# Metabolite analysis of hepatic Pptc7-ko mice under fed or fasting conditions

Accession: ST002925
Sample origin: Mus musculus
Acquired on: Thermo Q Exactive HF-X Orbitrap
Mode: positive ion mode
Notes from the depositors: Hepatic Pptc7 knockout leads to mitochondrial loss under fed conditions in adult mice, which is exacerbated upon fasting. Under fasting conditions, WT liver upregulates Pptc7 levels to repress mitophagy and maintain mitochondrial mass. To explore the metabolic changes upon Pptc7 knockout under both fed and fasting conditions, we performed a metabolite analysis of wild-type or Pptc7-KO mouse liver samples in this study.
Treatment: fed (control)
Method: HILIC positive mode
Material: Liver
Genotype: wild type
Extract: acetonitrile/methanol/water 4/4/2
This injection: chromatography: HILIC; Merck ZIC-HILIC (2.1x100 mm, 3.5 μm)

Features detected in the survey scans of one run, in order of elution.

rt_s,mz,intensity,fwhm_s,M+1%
33,89.0602,2.5e6,2,-
33,666.3786,2.5e6,2,-
33,133.0860,2.5e6,2,-
33,214.1800,1.9e6,2,-
33,384.3102,1.6e6,3,-
33,382.2945,1.3e6,4,-
33,109.1015,9.6e5,3,-
33,134.0964,2.4e6,3,-
33,284.2218,2.2e6,2,-
33,392.3128,1.9e6,5,-
33,517.3712,1.9e6,3,-
33,502.2797,1.0e6,5,-
34,297.1331,3.1e6,2,-
34,448.2326,2.3e6,2,-
34,413.2534,1.9e6,2,-
34,240.0688,1.5e6,2,-
34,258.2063,1.4e6,3,-
34,348.2893,1.4e6,5,-
34,123.0806,9.6e5,5,-
34,112.0760,8.2e5,4,-
34,310.1502,3.3e6,2,-
34,600.4678,3.1e6,2,-
34,244.1907,3.1e6,2,-
34,575.5035,2.8e6,2,41
34,746.5618,2.6e6,2,-
34,300.2894,2.5e6,4,-
34,331.1750,2.2e6,2,-
34,644.4940,2.1e6,2,-
34,156.1019,2.1e6,2,-
34,492.3633,1.8e6,2,-
34,834.6139,1.7e6,3,-
34,155.1178,1.6e6,2,-
34,572.4369,1.6e6,2,-
34,198.1852,1.2e6,2,-
34,603.5343,1.2e6,2,39
34,616.4625,1.1e6,2,-
34,95.0860,1.1e6,3,-
34,732.5461,9.4e5,3,-
34,878.6406,9.1e5,3,-
34,316.1752,6.0e5,3,-
34,527.2043,5.9e5,3,-
35,599.5034,2.8e6,4,44
35,500.3048,2.1e6,2,-
35,511.2304,1.8e6,4,28
35,623.5030,1.4e6,6,50
35,887.5634,1.4e6,4,-
35,625.5190,1.1e6,4,-
35,904.5907,1.0e6,4,-
35,560.3277,1.0e6,2,-
35,601.5183,1.0e6,4,-
35,522.2860,8.4e5,2,-
35,381.3110,5.3e5,3,-
35,748.5285,4.6e5,13,69
36,388.2534,3.4e6,4,-
36,299.1488,3.2e6,2,-
36,432.2800,3.2e6,3,-
36,481.2616,3.0e6,2,-
36,283.1750,2.9e6,5,14
36,365.1570,2.9e6,6,-
36,437.2350,2.9e6,3,-
36,393.2095,2.9e6,3,-
36,525.2881,2.8e6,3,30
36,476.3065,2.7e6,4,22
36,520.3328,2.3e6,4,27
36,569.3143,2.3e6,3,-
36,613.3408,1.9e6,3,-
36,648.3795,1.3e6,3,-
36,361.2736,1.3e6,3,-
36,604.3538,1.2e6,3,-
36,289.2484,1.2e6,3,-
36,497.2358,1.1e6,2,-
36,541.2619,9.9e5,2,-
36,453.2079,9.8e5,2,-
36,327.2011,9.2e5,3,-
36,565.2828,8.2e5,3,-
36,780.4578,8.0e5,3,38
36,549.1835,7.4e5,2,-
36,818.5688,6.7e5,3,-
36,521.2564,6.2e5,3,-
36,650.3913,4.0e5,5,-
36,750.5418,3.7e5,7,-
36,738.5062,2.3e6,8,50
36,244.2271,2.2e6,3,-
36,564.3589,1.9e6,4,27
36,608.3849,1.5e6,4,32
36,697.3620,1.3e6,3,-
36,692.4061,1.1e6,3,48
36,609.3090,1.1e6,3,-
36,652.4117,1.1e6,4,36
36,653.3358,1.1e6,3,-
36,736.4325,9.9e5,3,42
36,741.3878,8.7e5,3,-
36,714.5063,8.3e5,4,-
36,75.0447,8.0e5,7,-
36,583.3241,4.7e5,4,-
37,744.5530,1.9e6,4,44
37,332.3159,1.2e6,3,-
37,238.1472,1.1e6,8,-
37,909.5456,1.1e6,6,56
37,333.3342,5.4e5,8,-
